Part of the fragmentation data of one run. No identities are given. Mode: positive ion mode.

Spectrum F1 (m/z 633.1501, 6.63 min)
mass           Rel. Int. [%]
633.151        100.0
357.059        14.2
356.059        7.6
284.997        7.0
223.048        6.8
286.993        6.1
301.053        5.8
299.050        5.6
358.063        5.2
361.015        5.0
631.550        4.6
225.034        4.6
631.419        4.0
355.062        3.8
359.030        3.5
324.357        3.3
374.096        3.1
286.004        3.0

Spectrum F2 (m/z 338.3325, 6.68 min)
mass           Rel. Int. [%]
134.072        100.0
256.249        73.2
338.329        41.3
267.187        25.2
257.256        18.7

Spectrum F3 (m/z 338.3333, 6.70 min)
mass           Rel. Int. [%]
134.072        100.0
256.250        44.1
338.331        19.0
267.184        15.8
257.251        10.7
266.177        10.2
336.181        8.5
165.053        7.6
121.074        7.3
135.074        7.0

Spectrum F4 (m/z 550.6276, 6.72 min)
mass           Rel. Int. [%]
550.628        100.0
296.319        22.4
297.328        7.3
534.592        4.6
547.438        3.2
547.402        2.8
109.073        2.7
298.337        2.4

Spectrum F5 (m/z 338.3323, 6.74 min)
mass           Rel. Int. [%]
256.249        100.0
134.072        61.6
338.336        38.8
267.178        22.8
257.250        16.0
149.106        12.2
266.179        12.2

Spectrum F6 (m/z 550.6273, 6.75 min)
mass           Rel. Int. [%]
550.628        100.0
296.321        32.7
297.321        6.8
298.336        6.1
534.594        5.6
535.595        3.9
225.027        2.9
144.052        2.5
324.354        2.5

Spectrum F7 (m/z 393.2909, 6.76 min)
mass           Rel. Int. [%]
149.000        100.0
393.293        17.7
150.004        11.4
391.182        5.3
167.014        5.1
123.056        4.9
281.159        4.2
391.283        4.1
335.177        3.7

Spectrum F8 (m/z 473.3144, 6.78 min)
mass           Rel. Int. [%]
361.184        100.0
305.120        66.0
249.053        30.8
362.188        24.4
417.248        19.6
306.123        15.2
363.190        5.0
418.253        3.7
173.019        2.8
419.255        2.5

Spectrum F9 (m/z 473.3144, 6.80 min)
mass           Rel. Int. [%]
361.184        100.0
305.120        49.9
362.188        25.1
249.053        24.4
417.250        13.4
306.122        9.2
363.192        5.6
250.054        5.2
418.252        3.8
473.313        3.0
471.327        2.3

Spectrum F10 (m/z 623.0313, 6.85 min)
mass           Rel. Int. [%]
623.032        100.0
540.004        90.1
477.985        32.8
558.014        29.4
393.964        19.4
475.989        18.6
455.982        16.6
415.967        12.1
413.971        12.0
331.945        11.5
541.006        10.2
351.949        8.3
457.979        6.2
289.932        4.7
269.924        4.6
373.957        4.1
290.916        3.9
395.961        3.8

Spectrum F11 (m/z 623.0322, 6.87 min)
mass           Rel. Int. [%]
623.032        100.0
540.004        86.1
477.986        29.6
558.015        25.9
475.990        18.8
393.964        18.3
455.984        15.4
331.944        12.1
415.967        11.5
413.972        10.4
541.007        9.2
351.953        6.9
457.979        5.1
289.933        4.4
478.984        4.1
291.927        3.8

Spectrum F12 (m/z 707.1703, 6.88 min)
mass           Rel. Int. [%]
707.172        100.0
184.054        62.2
355.062        10.5
357.060        7.5
299.055        5.8
361.019        5.7
356.065        5.6
223.047        5.2
359.019        5.1
185.060        4.7
301.051        4.2
431.084        3.9
284.997        3.7
360.023        3.3
373.088        2.9
372.092        2.6
607.388        2.4
300.055        2.2
358.057        2.2
225.041        2.1
149.022        1.9
430.080        1.9

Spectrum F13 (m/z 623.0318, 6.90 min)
mass           Rel. Int. [%]
623.032        100.0
540.004        94.5
477.986        36.2
558.015        34.5
475.991        20.9
393.963        20.7
455.984        19.0
331.945        14.3
413.970        13.0
541.007        11.4
415.966        11.3
351.952        9.1
289.930        7.2
457.982        6.7
353.947        5.4
373.957        5.2
333.939        5.1
290.916        5.0
291.928        4.9
287.936        4.6
395.959        4.4
329.950        4.0

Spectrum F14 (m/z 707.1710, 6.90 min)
mass           Rel. Int. [%]
707.169        100.0
184.054        44.5
357.061        12.0
355.062        8.9
356.066        6.0
223.047        5.5
359.023        4.8
299.050        4.6
185.059        4.1
358.056        4.0
224.048        3.8
301.049        3.3
300.053        3.2
373.091        3.1
225.044        3.0
361.019        2.9
286.991        2.8
447.118        2.6
429.084        2.2
430.086        2.2
360.017        2.1
372.092        2.0

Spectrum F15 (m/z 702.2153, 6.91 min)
mass           Rel. Int. [%]
355.062        100.0
184.054        96.4
299.050        50.4
359.020        43.4
223.048        38.3
356.060        33.2
284.998        28.7
371.092        26.1
429.083        25.5
225.027        19.9
357.059        19.4
300.052        16.2
360.020        16.1
361.019        11.6
341.010        11.3
430.083        10.4
297.070        9.5
73.015         8.6
285.998        8.2
224.050        8.2
281.039        8.0
373.077        7.8

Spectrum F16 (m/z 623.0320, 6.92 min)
mass           Rel. Int. [%]
623.032        100.0
540.004        89.7
477.985        33.0
558.015        27.7
393.964        19.7
475.990        18.8
455.983        17.8
413.971        12.7
415.967        11.4
331.945        10.1
541.007        10.1
351.952        8.5
289.931        5.7
457.978        5.4
395.961        5.0
478.984        4.7
269.926        4.6
373.955        4.4
353.949        4.3
291.929        4.1
329.949        3.7

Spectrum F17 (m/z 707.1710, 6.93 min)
mass           Rel. Int. [%]
707.171        100.0
184.054        31.4
357.060        12.2
223.048        8.9
355.062        8.8
356.062        6.0
299.052        4.9
361.015        4.6
359.020        4.1
300.053        3.4
284.998        3.4
360.022        3.3
225.038        3.1
373.092        2.8
301.052        2.7
286.996        2.6
185.058        2.6
431.080        2.3
358.064        2.0
286.001        1.9
343.010        1.9
281.040        1.8

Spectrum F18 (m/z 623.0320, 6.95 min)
mass           Rel. Int. [%]
623.031        100.0
540.004        88.4
477.985        35.7
558.015        27.6
475.990        21.7
455.983        19.9
393.963        18.2
415.966        12.9
413.971        12.5
331.944        11.8
541.005        9.5
351.952        8.3
457.981        6.1
289.931        5.0
478.983        4.7
559.019        4.5
290.916        4.3
353.944        4.2
287.935        3.9
269.924        3.9
291.926        3.6

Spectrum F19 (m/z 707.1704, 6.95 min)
mass           Rel. Int. [%]
707.171        100.0
184.054        27.7
357.060        12.0
355.060        8.0
356.061        6.8
361.018        5.6
284.998        4.8
223.047        4.0
359.020        3.9
358.058        3.9
431.082        3.8
301.049        3.8
225.027        3.6
224.049        3.6
299.055        3.4
185.056        2.9
300.049        2.9
286.998        2.6
360.023        2.5
372.093        2.4
495.264        2.3
285.997        2.3

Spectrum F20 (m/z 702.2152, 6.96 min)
mass           Rel. Int. [%]
184.054        100.0
355.061        94.5
359.020        50.6
223.048        45.2
299.049        44.4
356.062        41.2
371.093        27.2
284.996        25.0
225.026        23.3
429.085        22.3
357.062        21.3
300.050        14.1
149.022        12.2
360.023        11.9
281.041        11.1
372.095        10.4
361.017        10.2
285.997        8.1
373.078        8.0
341.012        7.1
297.075        6.8
73.015         6.3

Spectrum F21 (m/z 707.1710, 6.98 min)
mass           Rel. Int. [%]
184.054        100.0
707.172        94.7
356.061        8.7
357.059        8.1
284.996        7.6
663.454        7.3
360.023        7.1
431.085        6.7
355.063        6.4
551.329        5.5
299.054        5.5
223.050        5.4
495.257        5.4
185.057        5.2
607.396        5.2
361.021        4.8
359.014        4.7
358.062        4.5
301.057        4.3
552.339        4.2
343.005        4.1
225.041        4.1

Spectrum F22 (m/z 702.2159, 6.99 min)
mass           Rel. Int. [%]
184.054        100.0
355.061        33.1
359.023        19.1
223.047        17.0
299.050        13.2
356.061        11.2
225.027        7.6
185.056        7.1
371.094        6.4
429.082        6.3
341.010        5.4
284.998        5.3
300.051        5.0
73.014         4.7
149.022        4.4
357.064        4.4
285.994        4.2
124.975        4.0
281.036        3.7
224.052        3.6
282.269        3.5
361.022        3.5

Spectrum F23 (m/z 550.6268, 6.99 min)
mass           Rel. Int. [%]
550.626        100.0
296.319        24.0
298.338        4.0
283.249        3.5
297.326        3.1
534.594        3.1
547.435        2.7
282.303        2.1
548.519        1.9
547.284        1.9
548.372        1.7
300.312        1.7
548.448        1.6

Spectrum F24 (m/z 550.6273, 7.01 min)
mass           Rel. Int. [%]
550.628        100.0
296.320        18.1
298.334        4.7
300.319        3.7
534.589        3.6
547.464        2.6
251.111        2.5
535.596        2.1
548.436        1.8

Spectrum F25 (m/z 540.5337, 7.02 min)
mass           Rel. Int. [%]
540.532        100.0
256.249        61.8
311.285        41.1
284.281        34.0
283.250        23.1
312.286        14.3
208.191        11.8
257.253        11.5
478.498        9.6
282.267        9.5
274.260        8.5
226.204        8.5
237.100        7.7
538.597        7.6
184.869        7.5
537.608        7.3
520.507        7.2
284.252        7.1
538.526        6.4
479.486        6.2
275.265        5.7
537.244        5.1

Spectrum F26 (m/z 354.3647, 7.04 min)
mass           Rel. Int. [%]
354.364        100.0
284.283        48.6
285.289        3.7

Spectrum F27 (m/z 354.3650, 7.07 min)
mass           Rel. Int. [%]
354.365        100.0
284.281        45.9
285.289        5.1
88.045         4.6

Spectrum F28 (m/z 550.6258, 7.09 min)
mass           Rel. Int. [%]
550.627        100.0
296.319        26.8
297.327        6.1
300.316        5.2
534.597        4.9
548.431        3.5
547.385        3.4
547.438        2.8
299.340        2.8
298.336        2.3
535.597        2.1
548.475        2.0
548.591        2.0

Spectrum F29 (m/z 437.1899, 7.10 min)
mass           Rel. Int. [%]
437.186        100.0
173.000        21.0
435.225        7.0
435.191        7.0
184.869        5.3
121.037        5.2

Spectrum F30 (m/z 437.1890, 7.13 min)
mass           Rel. Int. [%]
437.187        100.0
173.001        33.7
435.225        8.7
174.004        4.8
121.038        4.7
163.128        4.7

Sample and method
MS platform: impact HD
Run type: blank
Data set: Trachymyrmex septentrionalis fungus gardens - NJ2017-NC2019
